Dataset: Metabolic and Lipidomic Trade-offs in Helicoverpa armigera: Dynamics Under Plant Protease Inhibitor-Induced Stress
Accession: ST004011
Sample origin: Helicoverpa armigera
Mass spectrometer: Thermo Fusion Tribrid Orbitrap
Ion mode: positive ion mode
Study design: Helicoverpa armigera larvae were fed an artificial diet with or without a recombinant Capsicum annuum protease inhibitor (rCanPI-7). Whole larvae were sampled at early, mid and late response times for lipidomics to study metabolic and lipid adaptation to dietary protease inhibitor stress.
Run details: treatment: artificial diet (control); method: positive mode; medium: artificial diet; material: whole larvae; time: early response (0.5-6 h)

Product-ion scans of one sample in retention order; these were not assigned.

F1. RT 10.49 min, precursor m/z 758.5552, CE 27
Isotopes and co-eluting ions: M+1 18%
184.072:999 185.076:243 186.076:93

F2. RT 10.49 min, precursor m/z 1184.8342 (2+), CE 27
86.096:77 146.981:95 184.072:999 621.481:285 622.485:80 745.473:216 746.477:64 782.564:194 804.546:354 805.550:115

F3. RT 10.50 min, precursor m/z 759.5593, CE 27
86.096:34 184.072:999 185.076:343 186.076:236

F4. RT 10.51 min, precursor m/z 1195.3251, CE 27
86.096:117 146.981:407 465.234:46 599.500:148 621.481:999 622.486:136 745.473:444 746.474:70 804.546:353 805.548:55

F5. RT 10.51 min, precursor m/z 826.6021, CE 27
184.072:999 782.563:65

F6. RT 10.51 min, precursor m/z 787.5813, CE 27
86.096:37 95.085:35 184.072:999 185.076:444 186.076:498 187.080:152 188.081:33 601.515:101 602.518:583

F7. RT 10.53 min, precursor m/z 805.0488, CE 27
86.096:147 146.981:581 465.235:51 599.500:205 600.503:44 621.481:999 622.485:220 745.473:271 746.477:70

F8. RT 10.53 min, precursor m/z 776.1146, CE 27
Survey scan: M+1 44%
95.085:92 123.134:82 133.085:91 184.072:999 408.120:96 408.152:129 575.497:201 590.519:194 591.521:97 601.513:132

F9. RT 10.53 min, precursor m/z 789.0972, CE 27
184.072:999 185.076:246 186.076:327 187.080:96 188.081:54 575.501:79 599.500:61 601.517:58 602.519:95 603.522:263

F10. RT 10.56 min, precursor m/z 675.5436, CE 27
184.072:999

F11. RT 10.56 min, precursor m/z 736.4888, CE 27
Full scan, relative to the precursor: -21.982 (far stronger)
120.965:316 164.007:742 437.204:43 573.484:395 595.466:999 613.477:43 693.442:252 736.482:162

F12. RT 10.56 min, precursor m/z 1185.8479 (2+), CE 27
146.981:107 184.072:999 621.481:185 622.484:167 745.474:159 746.477:137 782.565:110 783.568:106 804.547:219 805.550:210

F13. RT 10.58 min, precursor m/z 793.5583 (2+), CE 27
86.096:57 146.981:105 184.072:999 599.500:49 621.481:320 622.485:44 745.473:206 782.565:120 804.546:253 805.550:53

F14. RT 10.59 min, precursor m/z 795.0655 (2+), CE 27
146.981:106 184.072:999 185.076:117 621.482:132 622.485:178 623.489:86 746.477:106 804.547:70 805.550:146 806.553:95

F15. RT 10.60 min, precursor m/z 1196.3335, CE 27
86.096:169 146.981:545 599.499:166 621.481:999 622.485:552 623.490:93 745.473:348 746.476:238 804.546:350 805.549:231

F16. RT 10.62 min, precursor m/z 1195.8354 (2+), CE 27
86.096:118 146.981:239 173.501:75 599.499:112 621.481:830 622.485:262 745.473:629 746.476:211 804.546:999 805.549:383

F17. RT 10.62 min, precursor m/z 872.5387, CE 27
86.096:112 146.981:298 184.072:50 599.499:188 601.513:53 621.481:999 745.473:546 804.547:552

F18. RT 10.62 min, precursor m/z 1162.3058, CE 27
86.096:147 146.981:299 184.072:999 406.922:112 621.482:571 622.485:295 745.472:140 746.478:118 804.545:171 805.548:126

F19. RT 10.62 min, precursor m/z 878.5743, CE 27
81.069:32 95.085:42 575.500:152 601.515:999

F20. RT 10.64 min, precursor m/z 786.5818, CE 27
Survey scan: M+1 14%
86.096:41 184.072:999 185.076:414 186.076:406 187.080:89 601.515:153

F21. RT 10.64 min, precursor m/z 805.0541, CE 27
86.096:151 146.981:579 465.235:51 599.500:197 600.503:43 621.482:999 622.485:219 745.473:263 746.477:66

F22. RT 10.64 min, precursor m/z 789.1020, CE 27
86.096:70 184.072:999 185.075:191 186.076:199 187.080:85 575.500:59 576.504:47 599.498:65 602.519:77 603.521:176

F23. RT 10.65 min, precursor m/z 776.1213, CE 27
133.835:59 184.072:999 185.075:79 408.298:63 408.751:83 414.267:56 445.771:63 590.520:147 601.515:124 641.222:57

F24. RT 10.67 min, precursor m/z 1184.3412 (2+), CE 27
86.096:75 146.981:92 184.072:999 599.499:40 621.481:330 622.484:49 745.473:255 782.565:224 804.546:458 805.550:91

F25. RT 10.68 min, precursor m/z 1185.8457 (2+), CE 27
146.981:111 184.072:999 621.481:218 622.484:157 745.472:150 746.477:147 782.564:118 783.568:114 804.546:238 805.549:228

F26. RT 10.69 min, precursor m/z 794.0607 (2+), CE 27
86.096:54 146.981:104 184.072:999 621.481:270 622.485:93 745.473:163 746.476:64 782.564:97 804.546:204 805.549:88

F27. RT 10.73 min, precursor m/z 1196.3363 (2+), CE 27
146.981:344 563.224:274 621.481:878 622.485:489 730.290:214 732.414:228 745.473:609 746.476:415 804.546:999 805.550:706

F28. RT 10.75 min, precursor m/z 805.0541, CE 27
86.096:146 146.981:577 465.235:46 599.500:200 600.504:41 621.482:999 622.485:222 745.473:276 746.477:72

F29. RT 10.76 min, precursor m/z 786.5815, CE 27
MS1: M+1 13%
86.096:36 184.072:999 185.076:364 186.076:350 187.080:80 601.515:229

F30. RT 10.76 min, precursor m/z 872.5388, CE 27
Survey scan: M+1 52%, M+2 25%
86.096:100 146.981:350 599.499:172 621.481:999 745.473:528 804.546:570
